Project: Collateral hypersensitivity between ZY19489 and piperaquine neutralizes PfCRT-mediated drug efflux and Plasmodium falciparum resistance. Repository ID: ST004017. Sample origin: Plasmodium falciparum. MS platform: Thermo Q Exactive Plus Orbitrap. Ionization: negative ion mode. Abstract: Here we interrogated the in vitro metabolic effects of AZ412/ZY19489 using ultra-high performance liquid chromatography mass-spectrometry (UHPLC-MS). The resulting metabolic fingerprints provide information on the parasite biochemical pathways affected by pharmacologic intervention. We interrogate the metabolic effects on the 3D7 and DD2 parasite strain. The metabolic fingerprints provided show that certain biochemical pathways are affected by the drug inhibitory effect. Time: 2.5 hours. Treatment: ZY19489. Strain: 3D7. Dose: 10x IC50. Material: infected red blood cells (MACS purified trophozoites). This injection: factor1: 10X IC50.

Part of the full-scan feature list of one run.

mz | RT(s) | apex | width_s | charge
286.240 | 995 | 7.5e5 | 9 | 1
318.155 | 1014 | 9.3e5 | 9 | 1
286.240 | 1030 | 1.2e6 | 9 | 1
406.281 | 1031 | 1.8e6 | 7 | 1
405.284 | 1031 | 8.0e5 | 8 | -
300.255 | 1032 | 7.1e6 | 8 | 1
288.183 | 1038 | 4.4e6 | 9 | 1
274.167 | 1038 | 6.1e5 | 10 | 1
270.245 | 1042 | 2.7e6 | 14 | 1
284.188 | 1044 | 6.3e5 | 8 | 1
272.188 | 1048 | 1.8e6 | 8 | 1
399.324 | 1054 | 1.1e6 | 9 | 1
353.050 | 1055 | 3.0e6 | 6 | 1
318.155 | 1059 | 1.4e6 | 7 | 1
353.282 | 1059 | 8.7e5 | 7 | 1
317.159 | 1059 | 6.9e5 | 7 | -
700.315 | 1064 | 6.6e5 | 6 | 1
270.245 | 1065 | 2.8e6 | 7 | 1
274.203 | 1065 | 8.1e5 | 7 | 1
275.027 | 1067 | 5.5e6 | 5 | 1
254.141 | 1068 | 4.0e6 | 4 | 1
331.174 | 1070 | 3.5e6 | 10 | -
469.293 | 1070 | 1.7e6 | 5 | 1
333.174 | 1070 | 9.5e5 | 10 | 1
284.188 | 1070 | 6.7e5 | 6 | 1
322.134 | 1070 | 5.9e5 | 7 | 1
455.314 | 1070 | 5.8e5 | 9 | 1
453.299 | 1071 | 1.9e7 | 5 | 1
475.280 | 1071 | 1.3e6 | 6 | 1
436.320 | 1071 | 6.0e5 | 5 | 1
308.149 | 1072 | 6.8e5 | 10 | 1
332.171 | 1073 | 7.0e6 | 10 | -
300.255 | 1074 | 3.6e6 | 7 | 1
353.282 | 1077 | 6.5e5 | 6 | 1
499.305 | 1078 | 6.0e5 | 6 | 1
340.214 | 1079 | 2.1e6 | 8 | 1
264.198 | 1079 | 1.8e6 | 8 | 1
272.151 | 1079 | 1.0e6 | 6 | 1
282.209 | 1083 | 1.1e6 | 6 | 1
292.178 | 1086 | 9.7e5 | 8 | 1
270.136 | 1087 | 1.4e6 | 5 | 1
406.280 | 1088 | 1.2e6 | 5 | 1
405.284 | 1088 | 5.9e5 | 5 | -
300.255 | 1088 | 7.5e6 | 7 | 1
343.261 | 1089 | 9.2e5 | 11 | 1
284.260 | 1089 | 2.9e7 | 2 | -
266.177 | 1089 | 6.2e5 | 7 | 1
389.289 | 1091 | 1.2e6 | 8 | 1
284.260 | 1091 | 3.8e7 | 5 | 1
390.285 | 1091 | 2.3e6 | 7 | 1
345.282 | 1091 | 1.1e6 | 3 | -
359.293 | 1091 | 8.1e5 | 9 | 1
380.249 | 1091 | 7.0e5 | 7 | 1
346.278 | 1092 | 4.6e6 | 6 | 1
569.528 | 1092 | 7.5e5 | 5 | 1
298.203 | 1092 | 3.3e6 | 6 | 1
348.202 | 1092 | 5.8e5 | 6 | 1
428.314 | 1093 | 8.5e5 | 8 | 1
513.429 | 1094 | 1.2e6 | 6 | 1
288.182 | 1095 | 5.6e6 | 6 | 1
340.214 | 1097 | 2.5e6 | 6 | 1
450.300 | 1099 | 8.9e5 | 5 | 1
331.174 | 1100 | 2.8e6 | 14 | 1
455.313 | 1100 | 9.7e5 | 7 | 1
253.193 | 1100 | 7.6e5 | 7 | 1
507.345 | 1100 | 6.1e5 | 6 | 1
308.149 | 1100 | 5.9e5 | 21 | -
453.299 | 1102 | 4.5e7 | 5 | 1
332.171 | 1102 | 5.7e6 | 14 | 1
475.280 | 1102 | 2.5e6 | 6 | 1
258.172 | 1105 | 2.0e6 | 6 | 1
467.314 | 1105 | 1.4e6 | 5 | 1
272.151 | 1105 | 1.0e6 | 6 | 1
258.135 | 1105 | 9.0e5 | 5 | 1
469.330 | 1105 | 8.5e5 | 11 | 1
302.198 | 1106 | 9.3e5 | 8 | 1
346.186 | 1107 | 1.0e6 | 4 | 1
296.188 | 1108 | 7.8e6 | 6 | 1
274.203 | 1108 | 1.7e6 | 6 | 1
270.172 | 1111 | 1.8e6 | 7 | 1
353.282 | 1111 | 6.0e5 | 9 | 1
282.172 | 1113 | 1.2e6 | 7 | 1
437.304 | 1113 | 9.8e5 | 7 | 1
311.199 | 1114 | 1.9e6 | 6 | 1
453.299 | 1116 | 3.3e6 | 5 | 1
298.203 | 1117 | 1.8e7 | 3 | 1
525.356 | 1117 | 6.4e5 | 5 | 1
300.219 | 1118 | 8.3e5 | 7 | 1
597.414 | 1118 | 6.7e5 | 4 | 1
264.198 | 1119 | 3.2e6 | 7 | 1
286.167 | 1119 | 1.0e6 | 6 | 1
404.228 | 1119 | 9.8e5 | 7 | 1
307.156 | 1119 | 8.4e5 | 6 | 1
268.193 | 1119 | 1.6e6 | 8 | 1
268.157 | 1122 | 1.1e6 | 5 | 1
258.172 | 1122 | 1.0e6 | 6 | 1
356.209 | 1123 | 7.2e5 | 7 | 1
343.261 | 1124 | 9.3e5 | 12 | 1
282.209 | 1125 | 1.3e6 | 7 | 1
280.193 | 1126 | 3.0e6 | 6 | 1
254.177 | 1126 | 6.9e5 | 16 | -
312.219 | 1127 | 1.0e6 | 11 | 1
295.204 | 1130 | 6.5e5 | 11 | 1
342.303 | 1131 | 8.2e5 | 6 | 1
413.304 | 1131 | 6.3e5 | 6 | 1
306.193 | 1133 | 5.6e6 | 6 | 1
487.341 | 1133 | 7.4e5 | 4 | 1
346.186 | 1134 | 2.3e6 | 5 | 1
345.190 | 1134 | 1.1e6 | 5 | 1
481.330 | 1134 | 7.6e5 | 4 | 1
316.214 | 1134 | 1.6e6 | 7 | 1
296.188 | 1135 | 6.3e6 | 8 | 1
253.145 | 1135 | 6.9e5 | 5 | 1
402.213 | 1135 | 8.7e5 | 7 | 1
298.276 | 1135 | 8.7e5 | 12 | 1
338.199 | 1135 | 8.5e5 | 6 | 1
278.177 | 1135 | 7.8e5 | 7 | 1
399.324 | 1137 | 4.6e6 | 7 | 1
339.303 | 1137 | 1.1e6 | 7 | 1
481.403 | 1137 | 9.2e5 | 5 | 1
284.224 | 1138 | 7.9e5 | 11 | 1
328.287 | 1138 | 7.8e5 | 6 | 1
451.356 | 1140 | 5.9e5 | 6 | 1
342.230 | 1141 | 2.1e6 | 7 | 1
282.208 | 1143 | 3.2e6 | 8 | 1
326.199 | 1143 | 7.3e5 | 8 | 1
343.261 | 1143 | 1.9e6 | 7 | 1
282.172 | 1144 | 6.7e5 | 14 | 1
342.303 | 1144 | 7.4e5 | 7 | 1
401.340 | 1144 | 6.6e5 | 10 | 1
315.230 | 1146 | 1.2e6 | 16 | 1
328.214 | 1146 | 7.7e5 | 35 | 1
367.298 | 1146 | 7.5e5 | 17 | 1
445.189 | 1146 | 6.7e5 | 5 | 1
348.202 | 1147 | 1.1e6 | 7 | 1
302.198 | 1147 | 9.1e5 | 6 | 1
485.361 | 1147 | 5.9e5 | 4 | 1
281.224 | 1147 | 1.2e6 | 6 | 1
384.241 | 1148 | 1.0e6 | 5 | 1
310.204 | 1149 | 9.8e6 | 5 | 1
385.272 | 1149 | 3.2e6 | 6 | 1
314.198 | 1149 | 7.8e5 | 16 | 1
416.228 | 1149 | 6.0e5 | 5 | 1
328.287 | 1150 | 7.0e5 | 6 | 1
381.277 | 1152 | 9.5e5 | 6 | 1
312.292 | 1153 | 5.4e6 | 6 | 1
374.310 | 1153 | 1.0e6 | 6 | 1
254.177 | 1156 | 2.2e6 | 6 | 1
288.183 | 1156 | 1.2e6 | 58 | -
326.235 | 1156 | 1.1e7 | 5 | 1
280.193 | 1156 | 4.8e6 | 5 | 1
354.230 | 1156 | 3.8e6 | 5 | 1
266.213 | 1156 | 2.8e6 | 5 | 1
300.219 | 1156 | 9.8e5 | 7 | 1
312.219 | 1156 | 9.0e5 | 7 | 1
396.325 | 1156 | 6.8e5 | 5 | 1
383.257 | 1157 | 1.4e6 | 9 | 1
344.245 | 1157 | 7.4e5 | 19 | 1
282.208 | 1157 | 2.2e6 | 7 | 1
416.023 | 1158 | 5.2e6 | 5 | 1
340.214 | 1158 | 2.0e6 | 11 | -
266.177 | 1158 | 6.6e5 | 19 | 1
293.177 | 1159 | 3.2e6 | 5 | 1
359.256 | 1159 | 1.8e6 | 11 | 1
295.204 | 1159 | 1.0e6 | 10 | 1
284.188 | 1159 | 7.3e5 | 8 | 1
296.188 | 1160 | 6.2e6 | 6 | 1
256.193 | 1160 | 1.6e6 | 9 | 1
402.213 | 1160 | 6.3e5 | 5 | 1
399.324 | 1162 | 5.6e6 | 7 | 1
369.241 | 1163 | 3.5e6 | 5 | 1
278.177 | 1163 | 7.3e5 | 8 | 1
312.292 | 1163 | 6.4e6 | 9 | 1
374.310 | 1163 | 1.1e6 | 9 | 1
348.267 | 1164 | 4.7e6 | 6 | 1
353.246 | 1164 | 4.5e6 | 6 | 1
276.161 | 1165 | 1.4e6 | 5 | 1
428.314 | 1165 | 7.0e5 | 6 | 1
343.261 | 1166 | 9.8e6 | 5 | 1
342.230 | 1166 | 3.6e6 | 6 | 1
342.303 | 1166 | 9.5e5 | 7 | 1
373.272 | 1166 | 8.1e5 | 11 | 1
397.308 | 1166 | 8.0e5 | 6 | 1
473.220 | 1167 | 1.9e7 | 5 | 1
269.188 | 1167 | 1.5e6 | 5 | 1
318.185 | 1167 | 9.2e5 | 6 | 1
459.204 | 1167 | 9.1e5 | 5 | 1
326.235 | 1168 | 3.5e6 | 6 | 1
314.198 | 1169 | 1.3e6 | 5 | 1
360.241 | 1171 | 7.8e5 | 6 | 1
265.229 | 1171 | 6.2e6 | 5 | 1
325.251 | 1171 | 6.6e5 | 5 | 1
341.246 | 1172 | 1.8e6 | 6 | 1
380.245 | 1172 | 1.5e6 | 7 | 1
300.219 | 1173 | 1.2e6 | 10 | 1
422.296 | 1173 | 6.8e5 | 5 | 1
326.307 | 1173 | 3.8e7 | 5 | 1
473.286 | 1173 | 6.8e6 | 5 | 1
388.325 | 1173 | 6.0e6 | 5 | 1
472.290 | 1173 | 3.3e6 | 6 | -
